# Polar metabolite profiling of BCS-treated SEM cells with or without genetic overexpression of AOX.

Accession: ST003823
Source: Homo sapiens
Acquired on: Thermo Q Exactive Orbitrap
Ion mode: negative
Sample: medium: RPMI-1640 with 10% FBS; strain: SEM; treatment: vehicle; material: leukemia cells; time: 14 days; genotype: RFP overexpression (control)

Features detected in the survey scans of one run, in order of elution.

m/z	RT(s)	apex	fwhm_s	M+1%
257.981	7	6.9e4	6	-
166.054	15	4.7e5	4	-
166.054	36	5.2e5	23	-
116.928	50	3.3e5	76	-
195.906	54	8.3e4	64	-
194.906	56	5.1e5	66	-
272.883	57	1.7e5	51	-
166.054	64	4.8e5	31	-
166.054	80	5.0e5	39	-
865.509	102	3.4e5	8	51
819.522	102	2.6e5	8	56
821.536	102	1.5e5	8	55
675.283	102	6.8e4	6	36
647.250	103	1.3e5	5	37
594.380	103	9.9e4	6	43
645.233	103	5.8e4	5	-
747.521	103	1.1e6	7	-
775.556	103	4.8e5	7	-
534.302	103	2.7e5	7	34
867.523	103	2.2e5	8	47
773.539	103	1.9e5	6	-
465.305	103	1.8e5	6	45
619.219	103	1.6e5	5	21
126.905	103	7.4e4	5	-
508.256	103	6.5e4	3	-
673.267	103	6.0e4	5	-
595.387	104	7.2e4	6	-
367.358	104	5.4e4	4	-
484.305	105	1.1e6	6	28
836.551	105	1.1e6	6	41
834.533	105	9.6e5	7	74
786.534	105	8.2e5	7	50
810.534	105	7.6e5	7	46
760.519	105	6.9e5	9	63
838.567	105	6.1e5	7	56
812.549	105	5.7e5	6	49
913.586	105	3.6e5	6	47
911.570	105	3.5e5	6	52
98.398	105	3.5e5	6	-
749.536	105	2.2e5	7	-
353.216	105	1.2e5	3	-
719.491	105	6.8e4	6	-
462.257	105	6.6e4	3	-
271.228	105	6.2e4	5	-
626.274	106	5.5e5	6	34
393.769	106	4.4e5	6	76
473.283	106	1.8e5	6	-
183.012	106	7.7e5	10	-
863.571	106	7.3e5	9	51
861.556	106	6.4e5	7	50
434.309	106	5.1e5	7	-
328.286	106	4.9e5	4	-
282.280	106	4.3e5	5	-
857.525	106	3.3e5	7	42
776.561	106	2.8e5	9	-
774.542	106	2.5e5	7	-
87.619	106	2.2e5	7	-
859.538	106	1.5e5	6	-
337.185	106	1.0e5	4	-
344.979	106	9.1e4	3	-
312.291	107	1.1e6	6	22
284.259	108	1.2e6	7	21
764.529	108	1.1e6	6	34
735.175	108	1.1e6	9	46
750.550	108	1.1e6	16	50
742.543	108	7.0e5	13	55
722.516	108	6.9e5	12	-
749.194	108	6.7e5	9	-
748.532	108	6.0e5	13	-
323.168	108	5.3e5	9	-
265.148	108	3.9e5	7	-
536.503	108	2.6e5	4	-
298.943	108	2.6e5	4	-
746.515	108	2.2e5	6	-
269.249	109	4.5e5	6	-
154.996	109	3.5e5	12	-
844.577	109	3.5e5	18	-
288.015	109	2.8e5	7	-
325.148	109	2.7e5	9	-
341.180	109	2.7e5	4	-
311.132	109	2.0e5	10	-
309.153	110	5.3e5	9	-
283.137	110	3.5e5	7	-
261.996	110	2.5e5	9	-
325.152	110	1.8e5	7	-
870.593	111	7.9e5	18	80
721.160	111	7.6e5	9	-
849.612	111	5.4e5	33	-
290.990	111	5.4e5	6	-
150.014	111	4.6e5	10	-
154.984	111	3.6e5	6	-
262.988	111	3.1e5	4	-
341.061	111	2.8e5	8	-
106.995	111	2.8e5	6	-
230.995	111	2.6e5	4	-
305.019	112	6.8e5	10	-
289.023	112	3.7e5	7	-
289.980	112	2.4e5	6	-
259.984	112	1.1e6	9	-
447.135	112	9.8e5	7	-
151.981	112	9.1e5	9	-
257.990	112	9.0e5	6	-
818.560	112	8.9e5	10	37
423.223	112	8.7e5	3	-
798.253	112	7.9e5	9	-
868.576	112	7.7e5	13	52
105.751	112	7.5e5	10	-
744.557	112	7.4e5	33	-
94.753	112	7.3e5	9	-
420.033	112	6.9e5	10	-
185.969	112	6.5e5	10	-
241.217	112	6.3e5	9	-
337.012	112	5.7e5	7	-
506.978	112	5.3e5	7	-
878.978	112	5.0e5	6	-
122.991	112	4.9e5	10	-
108.003	112	4.8e5	7	-
815.032	112	4.6e5	7	-
94.226	112	4.5e5	6	-
832.987	112	4.5e5	7	-
210.041	112	4.2e5	12	-
334.000	112	4.2e5	7	-
94.113	112	4.1e5	7	-
295.137	112	3.7e5	9	-
363.978	112	3.3e5	10	-
225.010	112	2.5e5	10	-
485.992	112	2.4e5	13	-
327.163	112	2.2e5	10	-
94.995	112	2.1e5	6	-
382.999	113	5.9e5	11	-
316.011	113	2.0e5	9	-
275.979	114	1.2e6	8	-
792.544	114	1.2e6	15	41
848.608	114	1.1e6	31	-
212.002	114	7.5e5	12	-
336.021	114	7.2e5	10	-
123.999	114	5.5e5	10	-
168.966	114	5.4e5	10	-
239.129	114	5.4e5	6	-
794.556	114	5.0e5	13	-
842.561	114	4.8e5	13	65
179.017	114	4.1e5	12	-
213.186	114	3.8e5	10	-
269.212	114	2.9e5	12	-
279.160	114	2.6e5	12	-
318.998	115	6.3e5	9	-
277.181	115	1.6e5	9	-
239.060	115	6.7e5	10	-
205.160	115	4.1e5	13	-
277.990	115	2.6e5	11	-
394.965	116	1.0e6	3	-
426.989	116	3.9e5	4	-
349.978	116	8.7e5	9	-
393.022	116	8.4e5	9	23
332.974	116	4.7e5	6	-
193.008	116	4.7e5	12	-
223.028	116	4.5e5	16	-
639.901	116	4.1e5	10	-
354.102	116	3.6e5	6	-
236.484	116	3.5e5	6	-
271.228	116	2.3e5	7	-
806.595	116	2.0e5	10	-
223.134	116	2.0e5	10	-
716.527	116	1.9e5	12	-
743.545	116	1.9e5	16	-
616.474	116	1.9e5	14	-
469.365	116	1.6e5	4	-
255.160	116	1.4e5	10	-
277.145	116	1.3e5	23	-
170.995	116	1.3e5	6	-
267.160	116	1.2e5	10	-
257.239	116	9.3e4	6	-
243.196	116	8.9e4	3	-
269.139	118	5.7e5	6	-
503.972	118	3.1e5	10	-
575.995	118	2.5e5	9	-
763.566	118	1.2e6	15	39
251.483	118	6.5e5	9	-
258.008	118	5.5e5	6	-
249.150	118	2.9e5	11	-
216.124	118	2.8e5	7	-
528.273	118	2.8e5	7	20
76.970	118	2.1e5	51	-
211.134	118	2.1e5	12	-
171.066	118	2.0e5	90	-
402.021	118	1.8e5	3	-
356.118	118	1.7e5	4	-
247.170	118	1.3e5	6	-
894.591	118	1.2e5	10	-
307.155	118	1.0e5	8	-
235.134	118	8.5e4	7	-
299.045	118	8.2e4	6	-
335.223	118	7.3e4	6	-
499.100	119	2.6e5	7	25
551.957	119	3.8e5	10	-
745.562	119	2.7e5	27	-
748.534	119	1.3e5	18	-
854.598	119	8.0e4	10	-
295.155	119	7.2e4	6	-
257.212	119	6.7e4	6	-
